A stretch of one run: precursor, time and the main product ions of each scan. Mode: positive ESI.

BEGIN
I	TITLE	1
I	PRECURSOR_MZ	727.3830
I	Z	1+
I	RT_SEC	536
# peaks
{369.1891, 15}
{391.4492, 12}
{399.1788, 13}
{461.2746, 10}
{483.1824, 10}
{487.2227, 9}
{505.4653, 17}
{546.2825, 14}
{553.6302, 8}
{574.0308, 13}
{577.9620, 7}
{587.3950, 11}
{613.2958, 9}
{623.4580, 11}
{624.1873, 20}
{629.2187, 9}
{632.2515, 22}
{633.4648, 13}
{634.4749, 8}
{642.3761, 100}
{643.1149, 23}
{645.3875, 95}
{646.2040, 29}
{659.3705, 9}
{667.2590, 74}
{668.5764, 20}
{669.4107, 72}
{673.1301, 12}
{674.8568, 14}
{681.3829, 15}
{683.2112, 10}
{684.0223, 12}
{685.1812, 12}
{691.4046, 41}
{695.4976, 10}
{709.4509, 43}
END

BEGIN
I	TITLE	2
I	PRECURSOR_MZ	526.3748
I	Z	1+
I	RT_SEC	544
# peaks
{184.0166, 34}
{185.0260, 11}
{507.3755, 100}
{508.3312, 62}
END

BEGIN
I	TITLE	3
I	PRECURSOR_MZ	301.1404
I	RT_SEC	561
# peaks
{245.0777, 1}
{301.1410, 100}
END

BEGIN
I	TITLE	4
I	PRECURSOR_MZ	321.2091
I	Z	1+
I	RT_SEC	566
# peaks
{109.0697, 6}
{113.0667, 5}
{129.1239, 6}
{149.0425, 8}
{159.0794, 5}
{163.1955, 6}
{171.1960, 7}
{177.0903, 5}
{195.1658, 6}
{207.1506, 11}
{208.2544, 21}
{210.9429, 9}
{221.2429, 4}
{229.2293, 6}
{233.1605, 5}
{235.2177, 5}
{236.1534, 4}
{241.3042, 8}
{243.0853, 5}
{249.2285, 18}
{251.2077, 9}
{261.2323, 18}
{264.1039, 7}
{265.2509, 7}
{267.2657, 5}
{277.2208, 9}
{279.2864, 4}
{280.7903, 5}
{285.1431, 10}
{288.2300, 5}
{293.1487, 4}
{303.2195, 100}
{304.0886, 17}
{305.0115, 6}
END

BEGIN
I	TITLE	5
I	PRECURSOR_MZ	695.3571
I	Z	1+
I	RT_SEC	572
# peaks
{207.8217, 5}
{327.2188, 10}
{336.1946, 6}
{354.3314, 6}
{363.1329, 5}
{387.2248, 6}
{413.1790, 18}
{424.2495, 5}
{433.7182, 5}
{457.2357, 38}
{459.5391, 5}
{502.4540, 18}
{504.4126, 7}
{505.2848, 5}
{509.3366, 7}
{552.5143, 7}
{567.9910, 10}
{575.3362, 7}
{583.4064, 11}
{590.2673, 7}
{597.4794, 11}
{601.5096, 6}
{610.0423, 9}
{613.1472, 9}
{620.4404, 10}
{621.4535, 56}
{635.4641, 16}
{637.4039, 88}
{649.5844, 9}
{652.1338, 5}
{653.0541, 8}
{655.2130, 7}
{659.4422, 100}
{676.9196, 49}
{677.5980, 68}
{678.5200, 19}
END

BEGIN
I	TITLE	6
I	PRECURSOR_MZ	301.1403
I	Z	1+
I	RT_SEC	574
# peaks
{128.9973, 4}
{165.2046, 5}
{170.9241, 7}
{173.1251, 6}
{177.0825, 10}
{181.1443, 6}
{189.2101, 8}
{199.1861, 6}
{205.2188, 7}
{215.1894, 6}
{227.1031, 13}
{230.1594, 12}
{242.2092, 7}
{242.9886, 18}
{245.1705, 17}
{255.1581, 7}
{259.2602, 8}
{265.2854, 15}
{266.2020, 14}
{283.1562, 100}
{284.2015, 23}
END

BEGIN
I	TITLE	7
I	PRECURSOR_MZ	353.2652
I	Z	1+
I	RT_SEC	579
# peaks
{109.0784, 14}
{129.0548, 5}
{197.2466, 15}
{221.1977, 8}
{241.2296, 10}
{242.2187, 11}
{265.2726, 7}
{267.2974, 6}
{273.0488, 5}
{277.3122, 5}
{280.0638, 4}
{282.2285, 11}
{293.2982, 23}
{294.1740, 12}
{307.3642, 16}
{317.3298, 19}
{335.3462, 100}
{336.2820, 15}
{339.2847, 5}
{344.4238, 5}
END

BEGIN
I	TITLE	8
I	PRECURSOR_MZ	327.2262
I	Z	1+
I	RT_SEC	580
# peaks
{123.1143, 5}
{133.1301, 75}
{135.0804, 5}
{145.0277, 5}
{169.0929, 8}
{175.0436, 9}
{177.1966, 25}
{201.1623, 7}
{221.2462, 22}
{223.1665, 16}
{225.1534, 4}
{235.2172, 7}
{239.2259, 34}
{250.0370, 5}
{251.0331, 100}
{253.2558, 16}
{255.2930, 5}
{256.1912, 7}
{267.2523, 37}
{268.3209, 5}
{271.3217, 9}
{281.3516, 19}
{283.1974, 13}
{285.2897, 41}
{291.1569, 7}
{299.3173, 6}
{309.2208, 61}
{310.1198, 22}
{318.6979, 12}
END

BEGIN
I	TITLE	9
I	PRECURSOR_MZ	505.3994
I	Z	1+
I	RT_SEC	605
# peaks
{363.3665, 5}
{403.4481, 7}
{407.4585, 5}
{421.4796, 6}
{445.5140, 9}
{447.3394, 6}
{459.5053, 7}
{469.4078, 67}
{487.4495, 100}
{496.8586, 24}
{497.5492, 4}
END

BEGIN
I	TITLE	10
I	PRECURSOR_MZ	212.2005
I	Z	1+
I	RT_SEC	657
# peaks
{87.0578, 6}
{113.1494, 4}
{123.1219, 12}
{126.0877, 22}
{135.1726, 7}
{136.1737, 12}
{141.1841, 69}
{148.0938, 21}
{149.0898, 6}
{150.1750, 5}
{153.1308, 100}
{154.1127, 24}
{170.1775, 17}
{178.2065, 5}
{194.1693, 53}
{195.1689, 24}
END

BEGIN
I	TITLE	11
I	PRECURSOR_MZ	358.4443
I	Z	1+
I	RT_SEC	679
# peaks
{92.0671, 1}
{142.0056, 1}
{153.1773, 1}
{358.4448, 100}
END

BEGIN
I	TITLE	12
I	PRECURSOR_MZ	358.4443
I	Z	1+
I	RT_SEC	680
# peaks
{115.0014, 22}
{180.8220, 9}
{197.0915, 13}
{201.1751, 5}
{223.0345, 10}
{231.1567, 13}
{237.7449, 16}
{249.2969, 9}
{266.2433, 12}
{269.7137, 4}
{272.2657, 17}
{274.0956, 6}
{284.2491, 11}
{285.2855, 17}
{297.2735, 6}
{298.2310, 14}
{299.1020, 26}
{300.1945, 12}
{301.3231, 27}
{302.2171, 4}
{314.1194, 33}
{315.2072, 5}
{316.0673, 6}
{317.2301, 6}
{326.3682, 9}
{340.3416, 52}
{341.1527, 100}
{342.2167, 20}
END

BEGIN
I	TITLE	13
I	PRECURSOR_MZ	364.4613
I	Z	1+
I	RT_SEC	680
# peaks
{94.1038, 68}
{126.1574, 78}
{203.0517, 100}
{204.0867, 96}
{315.0837, 83}
END

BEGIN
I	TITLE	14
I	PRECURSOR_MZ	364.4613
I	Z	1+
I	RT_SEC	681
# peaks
{108.0892, 14}
{133.1714, 19}
{149.0374, 11}
{153.1864, 29}
{154.1957, 17}
{158.0896, 21}
{164.9285, 31}
{185.1863, 18}
{194.1274, 26}
{196.1919, 31}
{203.0428, 28}
{205.1856, 27}
{219.0086, 21}
{235.2659, 35}
{239.2025, 26}
{247.2553, 39}
{262.2221, 11}
{277.1823, 19}
{279.2897, 40}
{283.7592, 12}
{292.3047, 15}
{304.2611, 15}
{305.2305, 81}
{306.3754, 94}
{308.0315, 31}
{309.3755, 25}
{319.3470, 21}
{320.3907, 28}
{322.3887, 71}
{323.2792, 40}
{336.2988, 36}
{346.3918, 100}
{348.3036, 32}
{356.1968, 25}
END

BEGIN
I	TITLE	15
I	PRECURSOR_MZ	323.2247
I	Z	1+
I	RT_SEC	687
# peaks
{97.1094, 7}
{137.1579, 6}
{151.1560, 4}
{169.1814, 5}
{189.1198, 5}
{231.0226, 6}
{238.2823, 7}
{239.0405, 6}
{246.0453, 5}
{249.2472, 8}
{259.0883, 11}
{263.1696, 32}
{265.2551, 5}
{277.2619, 9}
{281.8181, 5}
{287.3309, 14}
{304.2241, 13}
{305.2770, 100}
END

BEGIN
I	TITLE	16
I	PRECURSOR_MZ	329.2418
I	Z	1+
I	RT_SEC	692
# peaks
{129.0155, 9}
{135.1468, 10}
{137.0564, 4}
{155.0107, 6}
{160.8316, 6}
{175.0961, 20}
{187.2314, 10}
{195.1835, 5}
{205.1015, 9}
{233.2537, 16}
{243.9477, 5}
{245.0913, 7}
{247.0161, 13}
{251.1810, 33}
{253.1496, 99}
{253.9721, 7}
{257.2156, 12}
{258.2518, 6}
{268.2334, 37}
{269.2191, 40}
{270.0195, 12}
{271.1907, 25}
{284.2420, 12}
{287.1254, 6}
{293.2547, 9}
{295.1726, 6}
{311.3303, 100}
{312.2484, 23}
{320.7154, 12}
END

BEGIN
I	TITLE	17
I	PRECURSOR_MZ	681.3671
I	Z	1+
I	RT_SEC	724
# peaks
{263.2373, 6}
{355.9881, 4}
{500.5118, 27}
{502.5553, 8}
{518.4961, 10}
{524.9357, 4}
{546.7854, 4}
{596.3358, 5}
{599.2870, 4}
{621.4951, 44}
{622.3557, 100}
{623.3538, 11}
{639.3691, 5}
{663.5787, 21}
{664.5831, 4}
{673.0455, 28}
END

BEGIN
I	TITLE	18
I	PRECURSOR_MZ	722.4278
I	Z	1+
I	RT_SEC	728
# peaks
{102.1275, 100}
{128.9534, 4}
{133.0858, 6}
{184.0733, 16}
{247.2054, 4}
{291.2310, 6}
END

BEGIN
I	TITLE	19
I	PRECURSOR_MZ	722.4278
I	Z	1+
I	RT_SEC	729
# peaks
{177.0543, 6}
{291.3117, 5}
{306.3035, 5}
{637.2930, 22}
{638.1636, 6}
{639.6373, 7}
{641.3715, 10}
{659.1887, 7}
{661.6877, 9}
{664.1102, 11}
{676.7700, 5}
{678.2910, 4}
{679.1453, 5}
{701.7951, 4}
{704.3934, 20}
{705.4558, 100}
{710.5605, 4}
END

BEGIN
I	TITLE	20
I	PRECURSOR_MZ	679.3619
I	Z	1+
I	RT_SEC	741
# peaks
{177.1088, 7}
{381.2631, 5}
{477.1789, 5}
{506.0681, 6}
{536.4155, 8}
{554.3544, 6}
{563.4425, 6}
{583.2759, 7}
{594.5179, 22}
{596.6723, 5}
{597.3749, 41}
{598.2379, 8}
{604.8994, 5}
{610.5746, 4}
{611.4126, 8}
{612.3351, 7}
{619.3116, 38}
{621.1339, 46}
{635.0439, 9}
{661.3079, 65}
{662.5436, 100}
{670.2775, 7}
END

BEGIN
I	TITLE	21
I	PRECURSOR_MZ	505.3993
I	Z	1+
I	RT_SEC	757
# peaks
{329.2496, 8}
{371.0235, 6}
{423.0851, 6}
{447.2803, 9}
{487.2413, 13}
{488.2328, 6}
{496.7986, 100}
{497.4712, 44}
END

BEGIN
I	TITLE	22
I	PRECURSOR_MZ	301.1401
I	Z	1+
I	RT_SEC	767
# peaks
{121.0483, 9}
{123.1635, 4}
{129.0223, 7}
{149.1885, 6}
{158.8893, 7}
{162.0569, 9}
{171.2121, 7}
{178.0385, 10}
{185.1547, 10}
{200.1467, 10}
{201.1204, 10}
{203.2131, 16}
{212.9485, 6}
{215.0364, 5}
{216.0027, 4}
{218.2600, 10}
{219.0375, 14}
{227.2182, 12}
{239.1753, 18}
{240.2795, 100}
{241.1303, 13}
{243.0684, 15}
{253.1977, 6}
{258.2527, 4}
{258.9797, 24}
{259.9659, 10}
{266.2826, 7}
{283.1759, 89}
{284.2931, 58}
{285.0201, 7}
END

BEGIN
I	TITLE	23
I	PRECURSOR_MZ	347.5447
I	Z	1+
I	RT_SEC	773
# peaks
{288.1639, 5}
{291.1575, 100}
{292.1797, 7}
{293.1404, 4}
{329.2668, 11}
END

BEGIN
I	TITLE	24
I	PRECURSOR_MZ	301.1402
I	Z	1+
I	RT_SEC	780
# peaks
{81.0891, 5}
{86.1024, 29}
{95.1197, 10}
{161.0812, 15}
{171.0489, 19}
{174.0386, 5}
{188.9526, 10}
{197.0894, 16}
{205.1530, 5}
{206.8742, 5}
{215.1877, 14}
{219.0110, 13}
{225.2273, 17}
{226.7842, 14}
{241.1282, 6}
{243.0074, 12}
{244.0778, 12}
{245.1945, 21}
{255.0571, 10}
{256.1731, 13}
{259.2678, 12}
{265.1814, 14}
{271.7812, 6}
{273.0013, 14}
{283.1710, 100}
{284.2635, 15}
END

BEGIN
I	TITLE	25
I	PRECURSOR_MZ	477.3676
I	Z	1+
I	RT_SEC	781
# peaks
{128.8853, 54}
{165.1344, 8}
{171.2066, 6}
{209.1266, 9}
{301.2808, 30}
{344.9416, 14}
{357.1952, 7}
{358.1919, 16}
{371.4567, 12}
{376.0898, 9}
{377.2759, 19}
{389.3002, 14}
{390.0510, 8}
{392.1141, 20}
{393.0277, 16}
{395.0815, 21}
{396.0583, 21}
{403.2071, 13}
{408.7379, 17}
{409.9817, 13}
{414.9030, 10}
{417.0104, 38}
{418.1000, 21}
{419.1533, 33}
{420.3898, 20}
{431.5261, 7}
{433.0714, 12}
{433.9076, 9}
{435.4243, 13}
{441.2733, 14}
{445.4653, 15}
{457.4372, 16}
{459.7063, 100}
{460.4292, 59}
{461.3004, 17}
{468.8802, 18}
END

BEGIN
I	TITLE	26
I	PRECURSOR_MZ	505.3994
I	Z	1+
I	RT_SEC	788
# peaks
{329.2756, 4}
{445.2131, 5}
{447.2701, 5}
{487.4742, 12}
{496.8625, 100}
{497.4797, 42}
END

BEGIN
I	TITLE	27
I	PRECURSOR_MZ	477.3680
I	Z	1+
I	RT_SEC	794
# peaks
{128.9435, 15}
{149.0252, 12}
{164.8720, 7}
{252.2221, 11}
{279.2577, 9}
{301.1703, 11}
{302.7545, 9}
{303.6819, 11}
{305.2592, 11}
{333.3386, 9}
{357.1801, 20}
{364.3708, 8}
{365.2238, 7}
{381.1204, 8}
{386.3012, 10}
{391.9911, 29}
{392.9157, 31}
{395.0149, 17}
{403.3470, 11}
{409.0480, 24}
{409.7493, 7}
{416.6860, 19}
{417.3690, 72}
{418.3456, 13}
{419.2725, 50}
{420.0680, 19}
{433.1053, 23}
{433.8689, 7}
{435.3636, 15}
{441.3581, 29}
{442.4467, 8}
{445.4817, 9}
{459.2912, 100}
{460.3661, 85}
{461.3354, 8}
{468.6636, 8}
END

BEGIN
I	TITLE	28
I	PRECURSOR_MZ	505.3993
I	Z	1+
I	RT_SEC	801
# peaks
{371.0255, 5}
{447.1865, 8}
{487.3894, 14}
{488.3087, 5}
{496.8839, 100}
{497.5072, 36}
END

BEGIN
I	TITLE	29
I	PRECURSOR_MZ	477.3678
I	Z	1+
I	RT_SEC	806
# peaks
{128.9085, 38}
{164.9407, 11}
{269.1890, 9}
{283.2443, 10}
{285.2974, 7}
{293.1794, 9}
{294.0884, 8}
{301.3110, 16}
{308.2561, 12}
{309.2750, 12}
{319.1729, 6}
{326.8875, 12}
{351.3475, 17}
{357.2003, 24}
{364.3842, 9}
{381.0010, 10}
{391.1125, 9}
{392.1051, 30}
{393.0328, 34}
{396.0917, 6}
{401.9078, 11}
{404.0765, 12}
{405.1818, 18}
{409.1350, 13}
{417.2542, 34}
{418.1659, 8}
{418.9644, 60}
{421.2056, 12}
{435.3017, 11}
{437.1841, 6}
{439.8536, 7}
{441.4962, 34}
{446.0639, 16}
{459.1086, 100}
{460.3671, 71}
{468.4393, 8}
END

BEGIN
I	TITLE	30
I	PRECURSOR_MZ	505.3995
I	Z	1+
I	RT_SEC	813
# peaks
{329.3364, 5}
{445.2664, 4}
{447.1724, 11}
{487.5321, 9}
{488.6836, 8}
{496.8782, 100}
{497.4895, 40}
END

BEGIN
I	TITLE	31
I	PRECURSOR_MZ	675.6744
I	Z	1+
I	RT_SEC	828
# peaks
{184.0732, 100}
{185.0769, 29}
{186.0777, 13}
END

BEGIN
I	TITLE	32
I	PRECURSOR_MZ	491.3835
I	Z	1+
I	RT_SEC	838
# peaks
{178.9832, 5}
{239.2812, 6}
{357.2305, 5}
{406.7126, 5}
{431.1435, 6}
{433.1721, 13}
{472.8487, 6}
{473.5030, 18}
{474.3753, 9}
{482.8392, 100}
{483.4932, 32}
END

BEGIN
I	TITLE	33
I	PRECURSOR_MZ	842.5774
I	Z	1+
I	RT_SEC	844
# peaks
{757.5590, 100}
{760.4058, 5}
{775.0263, 11}
{782.4845, 7}
{783.8990, 12}
{784.6165, 12}
{803.7170, 5}
{824.4595, 11}
{825.6729, 6}
END

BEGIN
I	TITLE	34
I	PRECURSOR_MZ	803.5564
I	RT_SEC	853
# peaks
{203.1045, 8}
{204.0894, 6}
{219.1575, 100}
{220.1386, 85}
{221.1363, 20}
{730.5117, 9}
{785.1888, 6}
{785.9808, 13}
{786.6226, 30}
END

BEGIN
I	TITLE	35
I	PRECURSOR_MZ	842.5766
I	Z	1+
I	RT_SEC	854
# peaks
{223.0470, 17}
{227.2263, 14}
{285.0805, 7}
{542.1459, 4}
{549.1424, 7}
{564.9341, 6}
{643.3592, 12}
{714.5444, 20}
{717.2194, 9}
{745.0298, 18}
{757.6607, 80}
{760.1237, 9}
{760.8323, 39}
{765.4808, 8}
{773.7122, 14}
{778.5546, 12}
{780.4396, 41}
{782.5988, 23}
{783.7746, 76}
{784.5929, 54}
{786.6308, 12}
{790.1046, 32}
{798.8176, 16}
{813.3685, 8}
{824.9922, 44}
{842.5874, 100}
END

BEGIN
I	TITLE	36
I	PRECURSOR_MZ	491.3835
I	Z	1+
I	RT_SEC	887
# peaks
{133.1075, 4}
{239.1708, 5}
{329.1832, 4}
{355.0117, 4}
{357.2081, 8}
{371.0994, 4}
{406.0645, 5}
{408.9261, 7}
{433.1521, 9}
{473.2163, 21}
{474.1429, 14}
{482.8893, 100}
END

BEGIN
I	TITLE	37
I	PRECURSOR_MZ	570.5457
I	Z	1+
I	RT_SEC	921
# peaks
{123.1665, 4}
{135.1655, 8}
{137.1277, 6}
{149.1703, 7}
{225.1783, 49}
{271.2956, 8}
{272.3244, 100}
{328.3515, 14}
{489.2986, 5}
{552.5123, 5}
{553.3796, 10}
END

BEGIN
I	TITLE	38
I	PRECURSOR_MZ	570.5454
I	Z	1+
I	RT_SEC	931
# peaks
{121.1599, 5}
{123.0718, 5}
{135.1126, 8}
{137.0882, 5}
{149.1285, 7}
{207.1965, 4}
{225.2054, 49}
{254.2999, 22}
{272.3142, 100}
{328.3497, 12}
{496.5575, 16}
{514.4296, 11}
END

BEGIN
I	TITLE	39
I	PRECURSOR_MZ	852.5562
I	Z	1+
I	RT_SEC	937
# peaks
{283.0022, 100}
{570.6855, 34}
{592.5246, 40}
{610.5777, 9}
END

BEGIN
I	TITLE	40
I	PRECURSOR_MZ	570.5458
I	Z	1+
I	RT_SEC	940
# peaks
{121.0735, 4}
{123.0960, 5}
{135.1081, 9}
{137.1515, 5}
{149.1200, 6}
{151.1469, 4}
{207.2635, 4}
{225.1980, 47}
{254.3033, 21}
{272.3124, 100}
{328.3355, 13}
{496.5416, 12}
{514.4368, 5}
END

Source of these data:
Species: Homo sapiens
Mass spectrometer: LTQ Velos ETD
Material: blood plasma
Method: LC-MS/MS lipidomics positive mode
Clinical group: undiagnosed disease network participant (proband or relative)
Dataset: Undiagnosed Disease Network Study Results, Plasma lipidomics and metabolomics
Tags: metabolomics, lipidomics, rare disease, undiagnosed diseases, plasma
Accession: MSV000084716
